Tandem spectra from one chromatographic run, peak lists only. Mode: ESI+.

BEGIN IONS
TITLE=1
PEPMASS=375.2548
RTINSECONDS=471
121.099 6
140.104 7
152.055 8
271.950 7
315.028 7
375.252 100
END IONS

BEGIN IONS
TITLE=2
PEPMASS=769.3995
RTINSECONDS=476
155.068 4
175.096 3
182.123 3
186.084 3
197.044 3
214.118 5
219.109 3
287.142 4
318.284 3
330.136 2
334.938 3
375.258 5
376.245 7
382.282 3
383.274 5
503.280 3
517.306 3
532.749 3
749.437 3
750.363 3
767.468 3
769.392 100
END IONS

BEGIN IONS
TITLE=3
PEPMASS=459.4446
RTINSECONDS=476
315.180 32
337.161 76
377.196 37
395.162 42
398.180 58
417.243 50
441.322 100
442.337 30
457.303 37
END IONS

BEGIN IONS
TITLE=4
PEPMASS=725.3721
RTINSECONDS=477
111.045 3
184.110 4
186.087 4
200.108 4
252.056 5
310.201 3
331.173 5
331.226 11
375.234 3
383.283 6
420.678 5
466.242 5
539.208 5
677.593 4
722.509 3
723.811 5
725.366 100
END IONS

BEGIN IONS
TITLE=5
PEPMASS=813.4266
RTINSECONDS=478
155.070 2
156.074 4
199.090 2
209.096 3
214.120 2
273.133 3
354.957 2
382.277 2
383.269 3
404.256 3
435.209 2
809.464 3
811.443 2
811.521 2
813.416 100
END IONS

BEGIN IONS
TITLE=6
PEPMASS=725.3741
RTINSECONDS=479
171.062 9
184.109 3
269.232 5
296.110 4
328.113 4
331.231 5
344.652 5
382.273 6
481.263 5
488.175 3
705.384 3
721.373 3
722.416 6
723.407 3
723.510 7
725.364 100
END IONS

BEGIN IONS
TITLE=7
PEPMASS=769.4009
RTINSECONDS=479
150.082 3
155.067 3
170.085 3
184.128 3
186.098 3
199.093 4
200.097 3
227.130 5
230.116 3
275.132 3
287.146 2
318.285 3
375.201 3
376.245 4
382.273 18
383.286 5
415.315 2
748.412 3
752.418 3
765.449 4
766.517 4
769.390 100
END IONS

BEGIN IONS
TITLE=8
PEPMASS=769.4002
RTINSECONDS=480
141.085 2
142.062 2
156.101 2
170.088 3
184.107 2
186.083 2
187.062 2
199.096 2
200.105 2
243.114 2
271.154 3
286.133 2
287.145 3
375.199 3
382.274 4
391.195 2
546.944 2
749.432 4
766.415 2
767.440 2
767.506 2
769.391 100
END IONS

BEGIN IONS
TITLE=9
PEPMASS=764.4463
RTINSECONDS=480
133.082 9
134.090 10
181.101 10
191.074 12
199.102 16
209.091 9
225.138 11
244.132 10
273.128 16
286.131 10
365.197 9
375.188 8
375.252 9
421.319 12
435.089 13
659.368 7
682.760 11
747.407 23
747.538 11
748.415 23
764.439 100
END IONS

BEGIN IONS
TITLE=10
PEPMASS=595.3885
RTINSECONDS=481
119.088 2
162.092 2
186.087 2
223.140 2
243.131 4
294.167 3
323.215 2
325.118 2
368.703 2
375.221 3
415.839 3
537.239 3
575.613 2
593.274 4
593.432 3
595.383 100
END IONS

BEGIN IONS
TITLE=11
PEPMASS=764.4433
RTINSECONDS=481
105.068 19
133.085 10
177.113 13
183.083 19
195.112 11
207.115 13
221.140 17
246.090 16
271.145 15
273.124 20
274.133 13
375.211 19
383.271 13
419.208 28
422.220 14
454.042 18
476.251 13
551.447 18
747.405 45
749.413 18
761.960 11
764.434 100
END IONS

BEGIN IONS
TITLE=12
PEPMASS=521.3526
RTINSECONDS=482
149.131 9
155.062 9
158.098 9
203.002 8
210.078 5
215.144 8
251.126 18
253.148 8
259.122 7
302.198 7
345.235 7
363.186 8
377.307 8
384.287 6
476.323 10
483.186 7
496.774 10
496.867 8
518.369 11
519.393 19
521.345 100
END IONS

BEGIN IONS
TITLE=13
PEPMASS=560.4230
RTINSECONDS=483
133.090 25
261.219 31
262.232 19
293.172 100
305.247 17
396.726 28
437.331 20
468.267 27
479.409 18
543.381 45
558.388 20
560.416 59
END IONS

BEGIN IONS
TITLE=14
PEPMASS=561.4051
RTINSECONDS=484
117.067 45
121.067 40
133.085 38
147.117 44
148.084 43
156.072 100
165.091 65
197.139 45
209.121 39
214.118 57
237.116 45
260.869 41
261.221 92
262.213 44
339.294 43
425.221 46
494.299 75
543.385 96
544.395 45
544.431 59
558.444 51
559.407 60
END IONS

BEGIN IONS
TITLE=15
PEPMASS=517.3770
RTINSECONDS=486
105.068 7
186.975 5
211.133 5
218.057 5
225.183 5
254.154 5
277.183 5
287.125 4
293.019 5
305.246 6
330.733 5
359.207 7
381.187 6
381.251 4
421.217 7
499.363 6
500.360 6
504.336 6
508.434 7
508.954 5
514.528 4
517.370 100
END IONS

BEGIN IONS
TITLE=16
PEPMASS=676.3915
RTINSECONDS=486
98.060 45
133.085 30
181.106 64
199.098 60
227.142 45
232.172 40
255.119 32
273.119 49
284.694 41
286.196 43
330.230 41
353.221 39
382.279 61
489.703 41
496.284 32
511.762 40
659.355 100
660.350 42
661.361 40
673.384 48
674.185 44
676.392 51
END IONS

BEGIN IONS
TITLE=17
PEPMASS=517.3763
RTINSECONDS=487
105.070 57
121.067 60
270.150 51
331.158 79
344.323 53
359.199 78
360.201 39
381.192 89
400.267 38
411.225 64
421.214 40
476.324 45
499.363 100
500.394 45
501.276 39
515.267 40
END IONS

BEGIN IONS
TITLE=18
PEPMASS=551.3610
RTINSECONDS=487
212.115 7
252.069 7
283.128 5
351.361 7
352.362 5
373.215 7
409.271 5
549.269 8
551.353 100
END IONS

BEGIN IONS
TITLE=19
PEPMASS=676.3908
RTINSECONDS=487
117.076 23
133.082 19
134.093 21
177.110 19
181.100 35
195.085 21
210.102 19
219.084 24
306.252 18
382.280 30
397.261 28
421.213 43
422.224 16
447.230 16
656.170 18
657.167 18
658.183 16
659.362 33
660.368 33
673.416 16
674.395 33
676.384 100
END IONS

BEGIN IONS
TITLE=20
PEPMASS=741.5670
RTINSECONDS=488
105.066 5
318.279 9
349.178 7
359.266 6
378.230 5
382.181 5
382.275 100
383.281 14
384.276 4
421.221 5
699.364 5
738.494 4
739.387 6
END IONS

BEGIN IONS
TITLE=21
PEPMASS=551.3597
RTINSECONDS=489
116.148 9
187.092 6
259.204 9
341.236 6
351.369 19
377.270 6
387.385 9
424.176 8
425.206 6
450.206 8
528.011 7
548.306 8
549.344 8
551.354 100
END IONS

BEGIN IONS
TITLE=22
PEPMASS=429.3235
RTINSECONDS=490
134.099 7
161.128 7
269.151 8
271.147 5
427.208 8
427.314 5
427.350 6
429.319 100
END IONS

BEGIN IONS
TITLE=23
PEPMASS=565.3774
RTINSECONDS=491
142.059 2
155.068 2
175.913 1
183.100 1
186.084 2
199.093 1
215.087 1
287.147 2
327.158 1
331.167 1
425.222 1
465.253 3
466.246 2
468.252 2
476.256 1
479.243 2
494.261 2
502.915 1
531.268 1
544.437 2
562.770 2
565.371 100
END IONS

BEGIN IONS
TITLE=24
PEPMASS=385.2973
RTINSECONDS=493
105.072 6
107.072 6
155.099 7
181.051 8
299.182 6
302.189 6
358.250 6
383.213 7
385.293 100
END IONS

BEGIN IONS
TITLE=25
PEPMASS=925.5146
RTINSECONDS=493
105.071 14
120.050 22
133.083 27
164.073 27
165.078 26
209.098 29
235.121 14
287.138 14
288.151 17
472.240 21
598.112 20
922.010 81
923.016 40
923.978 13
925.511 100
END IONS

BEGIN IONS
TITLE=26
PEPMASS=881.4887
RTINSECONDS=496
91.051 16
133.087 22
146.057 16
164.070 100
165.072 10
166.078 23
183.077 36
184.087 12
209.093 28
210.097 37
287.142 16
296.148 20
314.164 11
331.172 11
746.431 11
817.024 15
864.451 16
879.519 11
879.586 12
881.479 95
END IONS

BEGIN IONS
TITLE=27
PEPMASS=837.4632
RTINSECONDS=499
105.074 31
164.069 100
165.072 34
196.086 22
208.098 27
209.097 23
235.105 20
331.165 36
421.119 29
484.304 30
701.382 44
707.433 27
820.419 42
821.410 36
822.419 23
828.396 20
835.574 33
END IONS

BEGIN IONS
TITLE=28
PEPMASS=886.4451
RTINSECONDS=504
149.134 2
164.071 3
165.126 2
183.080 1
196.096 2
274.116 2
287.137 1
297.169 2
332.172 3
349.150 2
375.181 1
409.194 2
504.409 2
560.291 1
563.807 2
582.283 2
608.241 2
767.399 3
882.472 3
883.476 3
884.494 2
886.432 100
END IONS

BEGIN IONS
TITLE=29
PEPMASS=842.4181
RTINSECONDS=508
105.068 5
133.084 4
145.110 4
164.071 4
185.144 5
258.123 4
408.289 8
414.202 4
419.325 3
420.326 3
434.185 4
438.202 4
704.395 3
725.355 3
838.455 5
839.449 5
839.599 5
840.393 5
840.458 3
840.548 5
840.679 3
842.409 100
END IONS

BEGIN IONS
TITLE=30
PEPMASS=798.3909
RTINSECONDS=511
105.071 3
136.066 4
145.101 4
164.065 6
231.096 4
278.128 4
315.166 4
318.130 3
318.171 4
388.189 4
413.265 9
453.347 3
499.260 4
564.724 4
661.341 3
779.535 6
789.400 4
795.445 5
795.542 5
796.440 4
796.552 4
798.385 100
END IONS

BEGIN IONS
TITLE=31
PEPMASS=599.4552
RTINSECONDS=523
255.233 7
421.233 14
465.227 12
472.139 7
482.136 7
491.203 12
496.171 9
503.241 13
504.249 12
521.248 10
524.238 11
532.219 7
553.280 72
554.284 46
555.288 12
569.181 7
571.183 7
597.181 27
597.270 90
597.370 8
597.446 7
599.448 100
END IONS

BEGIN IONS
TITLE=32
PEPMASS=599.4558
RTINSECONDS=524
154.132 8
265.145 8
382.201 7
452.219 9
480.261 8
484.134 8
497.157 9
498.156 11
503.247 20
504.232 12
505.255 11
521.255 10
548.364 7
553.280 53
554.283 18
555.272 15
579.255 13
583.882 7
596.392 12
597.184 14
597.269 64
599.447 100
END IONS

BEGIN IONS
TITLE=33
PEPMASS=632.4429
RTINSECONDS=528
103.054 8
135.114 10
141.052 13
181.192 8
250.251 8
261.258 9
376.402 6
387.397 30
388.403 15
405.409 36
406.411 16
423.421 12
441.425 37
459.442 100
460.444 43
492.316 8
570.319 10
572.335 5
617.427 7
623.974 8
630.413 5
END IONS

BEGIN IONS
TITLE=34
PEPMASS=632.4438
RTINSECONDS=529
94.067 6
95.084 9
109.100 6
111.118 5
123.119 8
219.180 5
232.154 6
241.198 5
248.201 5
333.727 6
379.390 7
387.405 14
405.410 26
423.420 11
424.421 9
441.431 22
442.436 10
444.222 5
459.442 100
460.445 31
630.464 6
632.439 26
END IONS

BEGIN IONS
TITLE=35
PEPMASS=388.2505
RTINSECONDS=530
110.070 2
121.100 6
134.090 2
135.103 2
148.109 4
149.024 20
149.098 3
167.033 2
167.104 4
176.107 8
194.115 4
276.118 2
277.119 3
289.120 3
316.307 2
319.315 2
325.211 3
386.293 2
388.246 100
END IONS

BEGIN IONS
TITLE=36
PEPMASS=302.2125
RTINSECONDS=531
110.873 6
171.132 6
233.068 4
284.958 6
302.210 100
END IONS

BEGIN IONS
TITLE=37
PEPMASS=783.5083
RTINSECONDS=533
57.932 24
123.120 22
164.071 73
277.220 24
389.246 24
390.249 16
413.277 22
433.252 18
538.461 24
543.440 17
772.351 24
783.504 100
END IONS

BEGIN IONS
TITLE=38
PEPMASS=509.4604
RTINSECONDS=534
121.100 11
135.098 8
152.058 11
203.220 7
217.208 7
308.283 7
329.320 7
347.141 7
371.381 11
399.887 9
400.399 11
400.891 7
409.182 8
413.270 12
420.898 13
421.414 10
429.916 14
451.420 12
458.931 8
459.429 11
507.330 15
509.454 100
END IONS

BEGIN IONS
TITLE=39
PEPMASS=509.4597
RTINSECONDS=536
107.084 8
152.055 11
226.220 8
370.879 8
399.891 27
400.403 6
413.268 8
420.897 12
421.398 19
429.415 13
429.912 9
450.421 11
450.918 8
451.431 7
458.940 8
459.931 7
479.751 6
479.939 14
506.328 9
507.329 8
507.393 6
509.456 100
END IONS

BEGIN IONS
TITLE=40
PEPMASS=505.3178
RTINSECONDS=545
105.072 74
111.120 54
149.022 51
155.096 61
163.152 37
234.076 54
273.256 46
279.290 52
327.234 52
345.337 38
446.719 52
479.933 100
480.440 51
501.769 59
502.449 79
502.946 65
503.333 89
503.456 79
END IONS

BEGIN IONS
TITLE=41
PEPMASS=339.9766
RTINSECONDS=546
109.103 6
140.139 4
168.169 4
199.203 4
266.277 4
275.269 5
286.942 4
293.295 4
294.288 5
300.798 4
306.289 11
306.960 4
311.972 5
320.295 12
320.960 4
321.290 4
325.968 18
326.300 7
337.201 4
337.255 4
338.105 4
339.975 100
END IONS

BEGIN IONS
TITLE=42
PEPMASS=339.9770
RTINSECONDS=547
114.110 5
123.117 12
142.155 4
163.156 6
192.203 7
211.878 6
224.220 4
229.893 6
245.245 5
306.290 20
306.969 6
311.966 5
315.798 5
320.291 24
320.960 9
321.050 4
321.294 5
325.968 16
337.262 7
337.332 6
338.350 7
339.973 100
END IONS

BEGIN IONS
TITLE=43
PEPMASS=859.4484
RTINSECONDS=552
134.112 4
182.116 3
214.116 3
228.132 4
230.119 4
271.142 5
407.214 3
470.338 3
688.469 3
838.435 4
848.917 3
856.509 5
859.441 100
END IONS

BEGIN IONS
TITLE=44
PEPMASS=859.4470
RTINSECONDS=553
109.100 5
200.101 5
344.237 3
375.197 6
413.266 3
541.239 4
668.513 4
855.464 5
856.486 4
856.559 6
857.516 6
857.647 5
859.439 100
END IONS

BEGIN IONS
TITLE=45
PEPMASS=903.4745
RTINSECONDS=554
214.120 13
252.120 8
391.197 9
882.494 9
899.604 6
900.515 7
903.464 100
END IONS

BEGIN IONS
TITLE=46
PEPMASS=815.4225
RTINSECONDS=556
117.089 3
142.060 3
148.115 3
155.065 3
184.105 4
191.891 3
200.104 4
331.167 3
344.124 3
344.180 3
344.737 3
376.239 4
427.245 4
428.254 3
483.311 3
520.267 3
541.783 3
811.568 3
812.458 4
813.413 4
813.540 3
815.413 100
END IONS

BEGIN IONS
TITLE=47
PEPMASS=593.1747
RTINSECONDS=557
191.186 9
333.238 12
411.361 100
412.359 43
413.368 15
430.388 8
435.111 8
465.156 14
491.133 13
536.130 9
537.178 11
539.139 10
547.163 10
550.148 8
565.175 16
567.177 11
589.423 20
590.352 10
590.437 23
591.429 10
591.512 9
593.170 90
END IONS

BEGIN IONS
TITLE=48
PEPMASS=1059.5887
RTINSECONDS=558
164.071 100
165.075 32
177.115 31
188.061 13
208.099 13
209.093 31
273.128 57
285.131 19
299.141 12
421.219 14
473.237 19
522.342 19
593.166 21
897.039 19
1044.526 13
1059.574 59
END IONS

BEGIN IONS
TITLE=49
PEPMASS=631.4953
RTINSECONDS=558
97.098 38
144.068 30
226.219 44
310.237 39
333.240 52
337.320 40
351.166 48
352.246 31
370.263 61
450.953 43
524.704 44
612.427 31
613.483 100
614.483 60
615.461 30
628.454 63
628.502 76
629.407 44
END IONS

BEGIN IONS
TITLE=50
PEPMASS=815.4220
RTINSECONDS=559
142.056 2
243.120 5
244.121 3
271.149 6
285.162 2
301.141 3
306.195 3
315.121 3
427.247 11
428.249 4
429.253 4
811.454 5
811.632 3
813.348 2
813.427 3
813.470 2
813.588 2
815.413 100
END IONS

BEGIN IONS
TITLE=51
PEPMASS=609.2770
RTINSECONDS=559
137.134 6
475.221 11
476.228 11
485.245 10
487.205 7
489.228 8
503.243 8
505.248 8
515.243 7
522.251 6
531.235 8
532.235 12
535.221 6
550.255 15
551.257 8
559.237 12
577.246 8
591.259 12
592.265 8
606.441 9
607.381 7
609.268 100
END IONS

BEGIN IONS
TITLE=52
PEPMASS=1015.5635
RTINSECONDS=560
117.067 23
164.071 100
165.076 30
180.134 32
195.117 49
208.098 28
273.126 51
285.126 42
330.158 45
338.163 22
405.197 48
421.220 21
658.386 31
999.562 21
1013.638 29
END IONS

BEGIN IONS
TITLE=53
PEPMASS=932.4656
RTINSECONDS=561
121.069 6
121.106 6
123.082 6
144.101 9
155.106 6
164.068 4
181.072 5
231.095 5
313.278 5
331.150 5
424.181 6
538.392 5
539.395 4
596.377 5
609.266 4
813.422 5
815.431 5
929.490 6
929.545 4
932.454 100
END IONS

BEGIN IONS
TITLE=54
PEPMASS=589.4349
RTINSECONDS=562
103.013 8
125.131 11
175.130 6
181.131 8
201.130 5
235.096 5
249.249 5
284.240 8
361.383 12
367.279 8
379.390 14
380.389 10
397.398 7
411.370 11
415.417 18
416.416 8
534.445 5
565.171 5
586.481 7
587.438 8
589.430 100
END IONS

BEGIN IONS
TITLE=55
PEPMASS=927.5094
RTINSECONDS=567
164.070 60
177.112 34
257.137 23
273.131 39
285.126 20
299.146 19
312.140 23
377.215 22
421.216 22
422.175 16
537.404 25
538.392 18
631.279 16
896.443 16
906.475 20
922.998 17
924.041 24
927.504 100
END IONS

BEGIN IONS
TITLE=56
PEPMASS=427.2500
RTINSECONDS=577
127.115 6
189.012 8
301.144 6
302.143 8
311.241 7
315.123 9
353.032 8
388.181 7
425.288 35
425.390 11
427.247 100
END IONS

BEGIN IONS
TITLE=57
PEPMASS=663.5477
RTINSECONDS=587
95.086 11
97.100 8
109.101 10
111.114 11
123.117 11
125.130 7
127.040 8
135.118 14
137.131 8
141.051 13
335.224 9
415.429 16
416.428 8
433.441 40
434.447 15
451.451 23
469.459 18
470.463 8
487.472 100
488.473 37
489.484 9
661.455 7
END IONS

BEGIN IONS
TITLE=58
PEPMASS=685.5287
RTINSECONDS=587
147.122 3
169.111 3
195.120 4
204.085 3
225.153 3
250.160 3
281.215 3
332.297 3
339.283 4
506.425 4
507.418 3
509.447 4
571.390 2
655.378 3
682.492 4
685.523 100
END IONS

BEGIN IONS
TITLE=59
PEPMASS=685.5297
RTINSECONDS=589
263.215 2
281.121 1
308.231 1
351.238 1
351.757 3
362.227 1
379.225 1
427.239 2
465.356 1
509.453 10
510.459 1
512.352 1
583.401 1
636.285 2
669.313 1
673.850 1
682.459 2
682.515 3
683.017 1
683.499 1
684.024 1
685.523 100
END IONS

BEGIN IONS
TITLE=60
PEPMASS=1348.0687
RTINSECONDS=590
415.450 2
434.445 1
487.459 1
604.531 1
663.528 2
674.390 1
682.510 2
683.513 1
684.503 1
685.424 1
685.520 100
686.527 45
687.532 12
687.642 2
688.403 2
688.535 4
1348.056 4
END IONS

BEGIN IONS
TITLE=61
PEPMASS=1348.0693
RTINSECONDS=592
487.468 2
683.008 1
683.031 1
683.521 2
685.523 100
686.525 39
687.527 12
688.536 2
689.466 1
689.542 1
1348.059 1
END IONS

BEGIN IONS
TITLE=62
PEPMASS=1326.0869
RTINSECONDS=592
223.214 3
331.341 3
389.412 3
390.421 3
407.423 4
409.419 3
415.434 12
416.438 7
425.440 4
433.439 37
434.444 12
451.450 11
452.448 6
469.460 11
470.469 7
487.473 57
488.472 20
489.488 3
663.540 100
664.543 43
665.542 14
685.517 3
END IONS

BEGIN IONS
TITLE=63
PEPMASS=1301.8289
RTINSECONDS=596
487.470 3
552.273 3
607.261 2
639.281 100
639.546 2
640.285 47
641.288 11
641.497 2
641.531 2
642.294 2
643.289 3
643.339 3
643.513 23
644.522 10
645.531 2
663.529 5
664.547 3
685.525 9
686.356 3
686.530 6
687.522 5
1297.772 2
END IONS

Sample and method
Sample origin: Cyanobacteria
MS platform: maXis
Preparation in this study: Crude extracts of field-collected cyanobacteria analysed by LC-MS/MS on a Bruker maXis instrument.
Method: maXis LC-MS/MS
Material: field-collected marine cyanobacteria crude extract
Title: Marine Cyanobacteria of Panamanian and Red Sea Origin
